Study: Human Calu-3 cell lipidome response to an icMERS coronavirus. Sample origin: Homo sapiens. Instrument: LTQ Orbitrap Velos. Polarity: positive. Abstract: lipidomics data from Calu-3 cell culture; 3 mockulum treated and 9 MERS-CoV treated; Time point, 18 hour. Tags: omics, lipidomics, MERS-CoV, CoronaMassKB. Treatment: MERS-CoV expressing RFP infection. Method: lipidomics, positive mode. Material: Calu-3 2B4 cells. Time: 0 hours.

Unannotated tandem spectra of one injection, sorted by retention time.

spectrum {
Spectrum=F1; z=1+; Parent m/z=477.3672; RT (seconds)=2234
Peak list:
459.4049|100.0
421.3635|41.3
460.4305|24.6
420.3065|18.3
419.4494|12.2
417.1729|6.9
365.2751|5.1
431.4899|4.6
461.4232|4.6
433.2904|4.5
393.1956|4.2
445.7995|4.1
165.1970|3.7
363.2290|3.3
432.2508|3.3
225.0868|3.0
364.3727|2.8
205.1682|2.6
418.2472|2.5
193.0384|2.3
407.3877|2.3
259.0705|2.3
351.1471|2.2
215.0849|2.2
435.1739|2.2
469.3611|2.1
151.0536|2.1
391.3301|2.1
}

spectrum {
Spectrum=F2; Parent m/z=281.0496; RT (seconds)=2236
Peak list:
263.1704|100.0
245.1775|27.7
264.2079|23.4
246.2560|13.4
221.0989|9.4
262.2277|8.8
123.1119|5.3
235.1277|5.2
219.0458|5.0
181.1106|4.3
135.0399|4.3
147.0547|4.0
193.1365|3.9
149.1537|3.7
203.1902|3.6
223.0484|3.5
109.1180|3.0
207.1594|2.9
125.0485|2.9
121.1004|2.7
253.2697|2.7
266.9236|2.6
136.9299|2.4
151.0612|2.4
177.2145|2.3
236.1108|2.1
197.1171|2.0
104.9847|1.9
}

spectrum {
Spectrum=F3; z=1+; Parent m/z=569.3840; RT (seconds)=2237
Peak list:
551.5936|100.0
513.3701|58.9
511.4216|34.1
552.4448|24.7
509.4173|18.4
525.6493|11.7
520.1306|10.9
550.4391|9.8
560.6587|9.6
495.4594|9.5
534.4159|8.9
397.4120|7.3
533.4094|7.2
510.2720|7.0
481.2188|6.8
512.4122|6.8
524.2704|6.5
439.3569|6.2
553.6899|6.2
398.7113|5.9
487.3422|5.5
188.0526|5.4
239.2225|5.2
539.7909|5.2
485.4352|5.1
190.1281|4.9
451.4056|4.9
395.3048|4.9
}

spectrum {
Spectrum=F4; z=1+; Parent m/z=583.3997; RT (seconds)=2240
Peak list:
565.6506|100.0
522.3848|82.2
564.9176|35.8
525.4141|27.9
523.3031|24.4
539.0060|16.8
551.5245|14.8
521.3892|14.4
548.5691|14.3
566.5248|13.9
498.9048|12.5
520.2255|12.0
539.9308|11.5
527.1066|10.8
517.4755|10.4
425.3939|10.1
498.2057|9.8
483.2579|9.5
537.4089|8.7
478.2818|8.4
419.2499|8.2
385.3671|8.2
531.6573|8.1
500.8214|8.1
451.0999|7.5
465.2835|7.4
541.4685|7.3
417.2773|7.1
}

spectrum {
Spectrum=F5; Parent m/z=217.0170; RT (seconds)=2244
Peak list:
156.9994|100.0
199.0552|47.2
173.0852|45.9
155.0640|26.5
175.9894|13.6
189.1846|10.0
114.9908|9.8
175.1743|7.7
158.0281|6.5
161.0252|3.5
126.0631|3.1
130.1393|2.9
114.0669|1.6
199.9544|1.4
89.0372|1.4
143.0476|1.0
}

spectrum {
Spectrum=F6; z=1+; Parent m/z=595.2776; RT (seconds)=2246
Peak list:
578.2872|100.0
239.1554|49.4
577.5886|46.3
322.0168|42.5
535.3655|11.3
576.3566|10.8
537.2921|6.2
295.1714|4.5
534.3970|3.6
354.9979|3.5
489.4691|3.1
510.0683|2.7
510.9893|2.6
137.0640|2.6
491.1785|2.5
381.3487|2.4
423.2046|1.9
477.4765|1.9
325.2847|1.7
521.3260|1.7
552.1123|1.7
184.2343|1.6
559.6142|1.6
405.3902|1.6
371.2112|1.5
551.3318|1.5
243.1709|1.4
533.2067|1.4
}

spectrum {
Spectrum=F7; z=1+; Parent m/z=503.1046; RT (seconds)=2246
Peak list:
281.0508|100.0
149.0447|90.1
299.0613|53.4
147.0653|41.2
326.9649|32.9
344.9755|32.4
221.0842|23.2
341.0175|13.5
415.0353|13.1
128.9535|10.3
359.0300|8.1
167.0552|6.7
239.0947|5.8
283.0280|2.9
307.0799|2.3
136.1638|2.2
260.9881|2.1
112.8693|2.0
112.1119|2.0
369.7369|1.9
416.7071|1.9
}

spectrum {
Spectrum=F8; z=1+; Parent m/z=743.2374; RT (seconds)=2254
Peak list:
725.3046|100.0
726.2429|56.1
683.5272|54.4
699.6696|35.8
645.0374|26.1
734.6964|23.9
437.3082|20.3
684.3970|17.7
645.8482|17.0
602.7310|13.4
659.1931|13.1
658.2021|12.9
651.3428|12.8
666.5861|11.6
423.4097|10.1
367.2246|10.0
616.7497|9.5
558.4423|9.5
698.6065|9.3
184.1159|9.1
655.4836|9.0
681.4779|9.0
573.6446|8.7
348.3369|8.4
463.5430|8.4
692.9541|8.0
657.5111|8.0
459.9868|7.9
}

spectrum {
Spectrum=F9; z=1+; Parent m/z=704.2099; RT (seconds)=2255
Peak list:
669.1201|100.0
447.1173|65.9
431.0833|57.4
429.0414|34.9
445.1890|33.9
373.0860|29.7
371.0654|28.9
446.1534|22.2
184.0829|20.6
372.2087|18.2
430.1420|17.7
357.0944|17.5
355.0778|15.8
222.9798|15.6
686.5953|12.6
356.1765|11.7
667.8893|11.5
299.0645|11.4
297.0859|10.0
521.2375|9.1
224.9649|8.2
685.7289|7.6
281.0300|7.0
653.2402|6.8
298.0811|6.8
687.5385|5.6
283.0855|4.6
667.0308|4.5
}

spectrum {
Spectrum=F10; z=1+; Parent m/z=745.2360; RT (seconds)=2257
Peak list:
184.0300|100.0
685.6024|93.8
686.5894|52.7
727.5881|46.1
726.8862|27.7
684.3925|25.6
728.6571|25.3
687.5541|23.4
660.2228|18.6
683.1689|17.4
709.7800|15.2
586.8312|14.6
647.4828|14.2
333.3666|12.8
604.6246|11.3
605.8647|11.2
603.4719|10.8
661.0491|10.8
518.7044|10.3
185.0521|10.2
597.3563|9.8
531.6467|9.7
499.3161|9.1
591.2917|9.0
671.5002|8.9
463.2745|8.8
582.1929|8.8
656.8837|8.7
}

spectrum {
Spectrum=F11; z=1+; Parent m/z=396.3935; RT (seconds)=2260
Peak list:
378.3234|100.0
284.3149|49.2
379.2793|38.0
336.3392|21.8
350.3743|19.0
337.2142|15.7
310.8450|13.1
360.3255|12.0
338.2231|9.9
282.3170|8.7
312.0310|8.5
353.1600|6.9
322.3127|6.4
285.3571|6.3
352.2834|5.8
235.1495|5.4
339.1618|5.3
130.1527|4.9
109.0945|4.9
167.1380|4.1
123.1006|4.0
295.2375|3.9
111.0622|3.6
245.1623|3.6
163.1591|3.6
366.4355|3.6
315.0690|3.5
332.2436|3.3
}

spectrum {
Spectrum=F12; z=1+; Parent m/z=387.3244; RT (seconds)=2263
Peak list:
201.0820|100.0
369.2990|10.2
173.0205|8.5
219.1132|6.0
370.3830|3.6
201.9477|3.5
331.3250|2.1
303.0143|1.6
343.2477|1.6
329.2101|1.4
301.8893|1.4
243.1875|1.4
378.8181|1.3
203.0404|1.3
255.2113|1.2
217.0830|1.2
351.3746|1.2
191.1907|1.1
345.2936|1.1
165.1443|1.1
}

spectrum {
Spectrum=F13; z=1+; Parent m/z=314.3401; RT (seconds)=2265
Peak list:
296.2847|100.0
314.3380|88.2
254.2384|27.9
297.2746|13.8
187.0382|2.7
240.2132|2.4
272.2081|2.2
255.9833|1.7
279.1539|1.5
268.2683|1.4
185.0556|1.4
255.1020|1.4
269.3376|1.1
110.8664|1.1
}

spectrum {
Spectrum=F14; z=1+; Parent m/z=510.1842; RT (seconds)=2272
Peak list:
461.1752|100.0
239.0440|15.1
237.0611|14.9
238.0563|6.6
460.3544|6.0
313.1130|2.4
492.4737|1.5
459.3945|1.1
311.2039|1.1
493.4236|1.0
}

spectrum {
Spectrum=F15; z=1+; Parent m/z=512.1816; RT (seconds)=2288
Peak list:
463.1540|100.0
239.0021|18.4
241.0060|7.3
462.2266|7.2
237.0929|6.7
240.0409|5.4
238.0411|5.2
494.4816|5.0
495.4205|4.4
461.3040|2.4
503.2879|2.2
313.1773|1.3
427.3467|1.2
493.3293|1.2
315.2110|1.1
454.3493|1.0
}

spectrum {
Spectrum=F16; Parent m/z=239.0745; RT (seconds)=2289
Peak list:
221.0880|100.0
222.2179|22.1
133.0466|21.9
182.1931|20.2
196.1391|13.4
197.0502|13.2
179.2115|11.7
193.1004|11.7
177.2263|10.0
195.0804|8.6
203.1597|8.0
121.0342|5.4
89.0297|5.3
155.1438|4.6
167.1515|4.6
151.1742|3.8
141.1844|3.7
181.1680|3.2
163.1803|3.1
165.1587|2.9
125.0069|2.8
138.1718|2.7
183.0896|2.6
168.9634|2.6
145.0844|2.5
113.0846|2.1
84.0491|2.0
123.1221|1.6
}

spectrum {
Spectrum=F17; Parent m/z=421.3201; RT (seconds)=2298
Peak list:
403.3747|100.0
127.0666|75.0
276.1894|70.7
277.1691|70.3
128.1422|36.3
361.2971|27.2
294.2038|26.1
295.2502|23.3
404.3998|21.3
85.0832|20.6
275.2559|20.3
355.4207|13.8
385.4431|12.6
149.0268|10.6
71.0954|10.0
290.2675|9.6
72.0366|8.9
129.0477|8.6
151.1233|8.4
291.2009|8.4
293.2179|8.3
338.9907|8.0
113.0877|7.9
376.3851|7.8
359.7020|7.6
375.2559|6.7
363.3519|5.8
337.2794|5.7
}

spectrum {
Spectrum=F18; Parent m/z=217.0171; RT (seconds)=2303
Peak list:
157.0150|100.0
199.1014|53.2
154.9977|50.5
173.0995|45.6
158.0459|13.8
111.0469|8.8
115.0328|8.7
175.9778|7.4
175.0391|7.1
189.1478|5.7
121.1048|4.2
133.1072|3.7
143.1082|3.7
161.1112|3.4
114.0626|3.2
109.0494|2.7
182.1807|2.2
141.1811|2.1
125.0936|1.9
160.1792|1.6
187.2331|1.6
104.9653|1.5
200.1538|1.4
}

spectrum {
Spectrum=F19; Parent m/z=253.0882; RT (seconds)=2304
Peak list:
235.0943|100.0
210.9591|73.2
195.0330|52.2
192.9398|39.2
59.0779|23.4
196.1108|20.7
207.1188|12.9
217.1540|12.8
138.0848|12.6
236.0863|10.4
123.0683|9.4
137.0831|9.3
168.9536|8.5
178.0865|6.1
109.0746|5.8
194.1877|5.1
95.0532|5.0
81.0278|4.7
197.0226|4.0
183.0652|3.9
236.8175|3.6
165.0212|3.5
99.0996|3.2
154.1355|3.1
111.0999|3.1
179.0558|3.0
191.1943|3.0
211.8791|2.8
}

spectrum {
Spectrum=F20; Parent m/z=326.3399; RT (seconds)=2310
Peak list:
308.2249|100.0
251.0169|89.6
309.1965|52.5
266.1006|42.2
267.0312|34.1
284.2200|19.3
285.0291|15.5
298.2611|15.0
245.1000|12.9
123.0173|12.3
197.1516|11.1
269.1031|11.0
192.1745|10.5
248.2477|9.7
239.2592|9.3
209.1720|9.2
238.1624|8.9
183.0768|8.6
174.9668|7.5
290.2857|6.9
256.1750|6.8
268.1440|6.8
318.2413|6.7
142.9855|6.3
221.0573|5.9
195.2201|5.4
262.0946|5.3
152.9177|5.1
}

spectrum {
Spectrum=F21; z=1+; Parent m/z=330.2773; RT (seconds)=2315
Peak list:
270.3167|100.0
312.2511|58.5
313.2550|44.5
254.0924|28.9
253.0544|28.3
252.0094|24.5
272.1959|24.4
130.0751|23.2
256.2032|14.5
245.1341|14.2
288.2204|14.1
285.1590|13.4
189.1113|13.2
271.0229|11.3
273.1119|11.2
251.0938|9.0
171.0968|9.0
258.2088|9.0
302.2918|8.9
287.0296|8.5
177.0107|8.2
246.8443|8.2
219.1805|8.0
255.0796|7.5
128.9158|7.4
303.8179|7.1
203.1361|6.7
185.0900|6.5
}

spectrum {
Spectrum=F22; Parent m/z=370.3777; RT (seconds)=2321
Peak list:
195.0358|100.0
352.3566|11.4
116.9677|11.0
300.3256|9.1
329.0067|7.8
310.9956|7.4
268.9491|6.6
353.0447|5.6
282.3149|3.7
128.9532|3.3
106.0859|2.4
192.8975|2.3
159.0148|2.1
118.9835|2.1
104.9914|1.8
340.3575|1.4
325.3371|1.3
123.1176|1.3
284.0050|1.1
173.0992|1.1
176.0573|1.0
123.8993|1.0
}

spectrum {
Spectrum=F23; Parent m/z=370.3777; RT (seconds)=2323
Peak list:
352.3904|100.0
329.0295|56.7
353.2698|31.0
194.9359|17.2
310.2149|11.2
311.0881|8.7
314.3596|7.8
295.0022|7.3
282.3225|7.2
328.2535|6.3
355.1628|6.1
285.0109|4.8
269.0817|4.5
362.3445|3.9
334.2943|3.7
338.3585|3.7
312.2820|3.6
289.0162|3.6
203.1331|3.3
288.1209|3.1
109.0790|2.8
301.2788|2.8
106.0208|2.7
340.3946|2.5
179.2169|2.5
201.9343|2.5
327.1683|2.5
285.9254|2.4
}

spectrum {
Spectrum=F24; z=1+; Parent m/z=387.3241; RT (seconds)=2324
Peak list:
201.0358|100.0
369.3038|11.7
219.1280|8.4
173.0808|7.9
202.0581|2.0
203.0947|1.5
370.1688|1.4
313.2478|1.2
}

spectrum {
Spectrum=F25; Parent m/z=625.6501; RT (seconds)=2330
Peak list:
313.3291|100.0
312.3258|52.1
314.3320|46.5
128.9536|3.5
401.2594|2.0
374.9299|1.7
574.4722|1.6
172.0520|1.6
127.1572|1.5
301.8456|1.5
108.1270|1.4
320.0421|1.4
127.0164|1.4
244.7722|1.3
399.8093|1.3
}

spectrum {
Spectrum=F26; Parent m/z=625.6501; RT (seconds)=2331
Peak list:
313.3007|100.0
314.2869|53.2
312.2953|50.9
607.4561|1.5
}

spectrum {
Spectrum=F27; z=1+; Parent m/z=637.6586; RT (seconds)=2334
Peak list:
326.3349|100.0
312.3368|21.0
581.4486|3.9
619.6059|3.0
629.1525|2.3
620.5046|1.8
577.4101|1.2
582.4556|1.0
}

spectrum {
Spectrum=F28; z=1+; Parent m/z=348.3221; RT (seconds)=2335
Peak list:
330.2573|100.0
331.3165|70.1
306.2756|23.2
262.9981|19.2
267.0265|18.7
137.0156|16.4
303.7674|16.0
320.2946|15.9
302.2045|14.7
264.2251|13.8
288.1624|12.4
338.8864|12.3
289.1478|11.5
307.0294|10.9
109.1187|10.8
286.0588|10.3
202.2069|9.3
208.1783|9.3
235.0670|7.6
305.3788|7.6
231.2458|6.8
128.9591|6.6
243.8600|6.5
227.1316|5.9
230.0576|5.5
283.7785|4.7
148.9548|4.6
239.2365|4.5
}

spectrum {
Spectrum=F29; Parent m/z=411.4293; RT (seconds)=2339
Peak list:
393.3201|100.0
217.0017|80.3
394.4148|30.2
351.3664|24.1
100.0908|18.1
327.1276|16.2
239.2326|13.7
355.1985|12.7
223.1808|10.6
379.3439|10.4
365.3867|10.4
352.1397|9.6
369.3638|9.2
353.3524|8.2
326.0140|7.9
329.1913|7.6
218.0069|7.3
279.1486|6.7
376.4201|6.1
383.4658|6.1
256.1715|5.9
207.2326|5.8
271.2701|5.4
307.1927|5.3
339.2938|5.3
323.2376|5.1
402.3237|5.0
209.0744|4.9
}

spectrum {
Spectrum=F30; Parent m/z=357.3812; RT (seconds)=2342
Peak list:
339.3781|100.0
312.3836|50.0
269.2171|19.8
321.2914|18.7
299.3406|14.9
123.1250|9.6
315.2315|8.7
297.2739|7.9
301.2583|7.9
217.2377|7.0
208.9865|5.8
270.2802|5.2
311.2807|5.0
265.1896|5.0
177.1183|4.9
285.3104|4.3
261.2495|4.0
133.0701|3.9
325.3401|3.9
283.2701|3.9
338.3848|3.8
194.1784|3.7
183.2371|3.7
199.0610|3.5
310.3575|3.4
313.1725|3.2
277.8450|3.2
225.1037|3.2
}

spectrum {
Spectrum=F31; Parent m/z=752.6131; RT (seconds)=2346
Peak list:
283.2625|100.0
171.1376|97.3
184.0731|15.8
227.1999|9.3
549.4248|3.2
588.9249|2.8
257.8765|2.7
112.8580|2.6
128.0085|2.6
93.9841|2.5
352.3099|2.5
106.8505|2.5
303.1649|2.4
164.0375|2.2
}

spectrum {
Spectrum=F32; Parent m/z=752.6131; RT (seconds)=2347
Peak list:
283.2440|100.0
441.2687|89.5
171.0869|22.1
735.6392|20.8
734.5573|12.4
227.0857|7.8
284.1969|6.7
392.3194|6.5
692.7684|6.3
668.2148|5.5
655.6322|5.4
736.4347|5.3
693.5665|5.2
654.6739|4.8
716.5934|4.7
611.5048|4.4
639.5513|4.1
184.0644|4.0
321.2552|3.6
567.4651|3.4
675.5929|3.3
441.9733|3.3
681.2646|3.2
644.5753|2.9
717.4754|2.9
708.8473|2.8
667.3446|2.8
730.4489|2.7
}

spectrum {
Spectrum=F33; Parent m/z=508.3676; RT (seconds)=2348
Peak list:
314.3209|100.0
459.1422|17.2
490.4600|12.6
491.4555|7.8
236.9832|5.6
472.4625|2.2
315.1613|1.3
422.8471|1.1
489.5841|1.0
}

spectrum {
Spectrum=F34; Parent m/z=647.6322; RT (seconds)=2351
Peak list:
335.3727|100.0
629.5693|97.5
630.4155|87.9
334.2527|54.5
336.3741|44.7
184.0251|44.0
563.2691|41.8
587.5379|31.3
561.4507|23.3
603.7361|21.4
589.0993|21.0
591.5900|20.8
592.3378|20.7
573.5884|20.5
611.4270|17.9
585.8157|14.4
631.3107|14.1
601.6174|13.7
512.7186|13.6
501.5988|13.0
417.3684|12.4
590.5307|12.0
463.9381|11.3
437.1501|11.1
565.8148|11.1
615.7208|10.1
559.7333|9.9
638.9673|9.7
}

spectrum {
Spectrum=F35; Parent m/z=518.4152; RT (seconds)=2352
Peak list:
500.4982|100.0
501.4445|71.8
419.3583|55.1
509.8672|32.3
300.3362|22.8
458.2084|20.2
476.2101|19.6
433.0391|16.4
507.2235|11.9
291.1900|11.2
459.2868|10.9
219.0798|9.4
433.9336|8.8
461.0951|8.5
332.2538|8.2
327.2850|8.2
491.3422|7.1
465.4150|6.5
334.3249|6.4
474.6655|6.4
473.3933|6.3
430.4248|6.1
462.0262|6.0
483.5485|5.9
367.3380|5.8
340.3578|5.3
305.0933|5.1
457.3756|4.4
}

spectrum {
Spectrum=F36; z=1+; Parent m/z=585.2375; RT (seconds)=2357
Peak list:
568.2641|100.0
211.1237|34.8
340.0280|24.9
567.5809|24.2
566.4325|5.9
472.4871|2.6
445.4153|2.0
193.1642|1.6
525.2729|1.3
527.5612|1.3
}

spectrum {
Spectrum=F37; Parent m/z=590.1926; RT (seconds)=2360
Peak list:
573.4696|100.0
572.5480|60.6
571.5613|43.4
527.4142|18.9
530.5391|18.6
505.2412|11.3
449.3322|10.2
554.3873|8.7
582.0284|8.0
532.4310|7.3
265.1125|6.3
460.4036|5.8
531.6066|5.4
546.6304|5.4
555.4375|5.3
367.3455|5.3
545.5817|4.9
506.2705|4.4
457.5521|4.3
513.4464|4.1
502.5595|4.0
529.3424|4.0
335.3289|3.9
516.3461|3.7
307.1453|3.6
533.6301|3.5
476.7216|3.4
396.8359|3.4
}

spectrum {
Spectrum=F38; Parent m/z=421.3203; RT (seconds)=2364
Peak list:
403.3374|100.0
277.1858|51.7
276.0788|49.9
127.0106|38.4
128.0080|29.4
404.3581|24.5
295.1772|18.5
294.1719|15.9
275.0027|15.8
85.0093|14.4
149.1027|10.6
385.3907|9.0
71.0259|8.7
375.3882|8.6
150.9358|7.2
355.3891|7.1
86.1210|6.4
389.4439|5.9
377.3481|5.8
363.3238|5.5
129.0477|5.3
293.0777|5.2
155.0140|5.1
263.1162|4.8
290.1624|4.8
336.9751|4.7
309.1698|4.7
72.0819|4.6
}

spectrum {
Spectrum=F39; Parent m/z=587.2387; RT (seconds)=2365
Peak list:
570.0128|100.0
211.1653|23.4
474.4713|12.6
568.8068|7.4
340.0874|6.4
342.0816|6.1
213.1336|4.9
527.4304|4.7
528.7505|4.5
529.6290|4.1
447.4118|3.8
212.1533|2.9
502.9725|2.8
545.5069|2.7
340.9283|2.5
513.3953|2.2
543.5283|2.2
448.5023|1.9
570.7425|1.6
523.9630|1.6
313.2918|1.6
501.7623|1.6
544.1903|1.5
551.6997|1.5
454.1710|1.4
531.4477|1.2
490.4966|1.2
519.5966|1.1
}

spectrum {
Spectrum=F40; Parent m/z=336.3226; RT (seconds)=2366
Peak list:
318.2621|100.0
83.9856|65.7
319.2041|29.6
321.3505|26.4
250.9173|22.6
276.1924|18.6
294.2188|13.3
277.1948|9.1
278.1650|9.0
294.9843|8.9
233.2771|8.7
279.0089|8.3
123.0648|8.2
111.9740|8.0
248.1316|6.2
163.1674|6.1
238.1717|5.8
222.1771|5.7
223.0604|5.7
275.1410|5.6
224.2283|5.6
152.0452|5.5
149.1427|5.3
178.1641|5.3
197.0619|4.7
150.1958|4.7
138.1790|4.6
211.2495|4.5
}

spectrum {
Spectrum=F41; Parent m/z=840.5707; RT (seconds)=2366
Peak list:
184.0730|100.0
207.9979|93.4
227.2003|49.7
633.5820|29.2
720.5280|18.3
120.9647|14.7
152.0066|14.7
497.2857|14.6
332.1158|14.3
302.9962|14.2
140.9551|13.9
252.2584|13.9
317.1786|12.5
334.9967|12.4
100.9841|11.0
386.1075|10.9
}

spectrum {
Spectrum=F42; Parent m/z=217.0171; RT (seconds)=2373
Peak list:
157.0694|100.0
173.1477|52.8
155.1088|42.6
158.0306|10.0
161.2103|9.6
174.9891|6.9
115.0017|6.5
176.0327|5.3
159.9313|4.1
111.1019|4.0
156.0419|3.7
189.1664|2.8
97.0470|2.7
133.1012|2.5
129.0602|2.1
159.1283|1.7
198.0359|1.6
171.1878|1.5
95.1110|1.3
134.1009|1.2
112.9716|1.0
}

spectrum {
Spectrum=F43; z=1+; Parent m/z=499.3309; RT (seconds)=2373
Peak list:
443.2697|100.0
499.3324|14.6
387.2076|14.5
}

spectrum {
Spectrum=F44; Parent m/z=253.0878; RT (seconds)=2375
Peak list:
235.1792|100.0
211.0346|51.0
195.0400|45.2
193.0443|33.2
196.1700|24.4
236.2802|19.7
217.2457|11.7
169.0106|5.5
151.1304|5.4
97.1351|5.2
123.1351|5.1
178.2289|4.9
83.1008|3.7
211.9240|3.4
135.0664|3.4
175.1056|3.1
133.1489|3.0
139.0200|2.8
137.0120|2.5
179.1140|2.3
111.0406|2.3
109.0776|2.0
128.9602|2.0
225.2310|2.0
197.0993|1.9
99.1054|1.8
115.1133|1.7
209.1747|1.7
}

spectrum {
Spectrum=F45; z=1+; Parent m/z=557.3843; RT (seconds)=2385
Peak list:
539.5697|100.0
540.4244|59.9
499.3600|25.5
472.3449|23.2
521.4190|19.0
538.6973|18.3
532.1213|15.0
473.1966|14.5
497.1321|13.8
438.9389|12.2
513.0937|11.1
522.4073|10.4
498.4377|10.4
277.1811|10.1
372.2456|9.9
500.3654|8.8
501.5032|8.2
527.3953|8.2
529.1373|7.8
511.5251|7.5
249.2230|7.4
515.3850|7.2
482.5893|7.1
293.2075|6.8
399.1744|6.8
483.3456|6.7
431.4164|6.6
514.3956|6.2
}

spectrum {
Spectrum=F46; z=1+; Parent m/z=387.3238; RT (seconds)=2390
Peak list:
201.0569|100.0
370.3173|11.4
172.9733|10.6
219.0465|7.2
369.2417|7.2
352.3666|7.1
331.1812|6.9
243.2191|3.0
217.1488|2.1
186.9656|1.9
203.0555|1.4
149.0787|1.4
259.1992|1.0
}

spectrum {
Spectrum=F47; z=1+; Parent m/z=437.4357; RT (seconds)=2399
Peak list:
419.4239|100.0
151.0816|56.8
109.0440|49.6
193.1842|46.8
401.4605|42.6
123.1049|39.6
137.0253|36.3
125.0611|34.0
111.0411|33.7
165.1150|28.7
97.0359|26.4
377.3295|26.1
179.2084|25.3
95.0442|25.3
191.1688|24.8
233.2137|22.6
139.1591|18.1
381.3806|16.5
207.2020|15.7
277.2836|15.0
359.3733|12.2
420.4003|11.9
275.2852|10.8
153.1664|9.5
325.1810|8.8
221.2414|8.5
317.3455|8.2
349.1161|8.1
}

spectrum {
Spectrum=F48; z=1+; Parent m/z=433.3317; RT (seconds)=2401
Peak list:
293.0832|100.0
415.3797|82.8
320.9778|54.0
275.0271|44.2
307.1615|43.2
141.0687|41.5
416.4014|38.3
127.1007|35.9
289.0956|27.8
85.0846|25.7
322.9792|21.8
167.0791|15.1
238.9209|14.7
149.0361|13.9
373.4236|12.2
99.0089|12.0
389.2842|9.4
424.8789|9.3
375.3322|9.1
347.6808|7.1
319.1449|6.5
349.0946|6.4
372.2839|5.8
367.4032|5.7
273.3416|5.4
359.6651|5.3
390.3218|5.3
351.3121|5.1
}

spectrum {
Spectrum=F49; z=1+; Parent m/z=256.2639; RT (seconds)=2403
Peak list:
238.1620|100.0
239.1510|82.1
197.1014|19.3
221.1599|14.2
220.2205|8.9
196.1965|8.6
198.1829|8.4
102.1150|6.4
214.1382|5.7
125.0196|5.4
88.0610|5.4
211.2060|5.1
97.0797|4.1
239.8073|3.8
139.0353|3.8
149.1504|3.7
230.1099|3.7
199.0046|3.6
179.1359|3.4
200.1858|3.3
95.9983|3.1
177.1828|2.9
81.0834|2.8
229.1231|2.7
111.0636|2.5
207.2083|2.5
142.0606|2.4
184.0828|2.3
}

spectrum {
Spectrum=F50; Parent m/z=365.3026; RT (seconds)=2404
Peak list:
347.3359|100.0
348.3657|11.3
305.3562|8.2
281.2024|7.7
193.1293|7.2
111.1312|7.0
221.2740|6.9
319.3764|6.7
109.0665|6.3
309.2925|6.1
267.3178|6.0
323.2103|5.9
329.2934|5.7
263.3230|5.6
249.2524|5.6
207.1072|5.1
239.2857|5.1
123.0316|4.6
262.1205|4.3
179.1819|4.3
289.2910|4.2
107.0584|4.0
303.3283|3.9
151.0836|3.9
247.1773|3.8
238.2854|3.6
137.1148|3.6
321.2437|3.5
}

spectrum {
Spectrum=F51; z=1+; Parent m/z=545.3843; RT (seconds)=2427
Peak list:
527.3893|100.0
487.1430|35.9
528.4009|18.6
501.4080|15.1
419.1149|14.1
488.2800|13.9
502.4686|13.7
485.8137|12.8
461.0816|10.8
509.4267|10.3
489.4435|10.2
447.4729|9.0
471.0709|8.3
451.3891|7.5
283.2138|7.4
401.4072|7.1
490.3669|7.0
537.0444|6.7
510.3616|6.6
238.9900|6.4
498.3349|5.9
341.1755|5.6
499.4373|5.4
383.2521|5.4
459.9861|4.9
271.3068|4.8
484.9671|4.7
304.1494|4.6
}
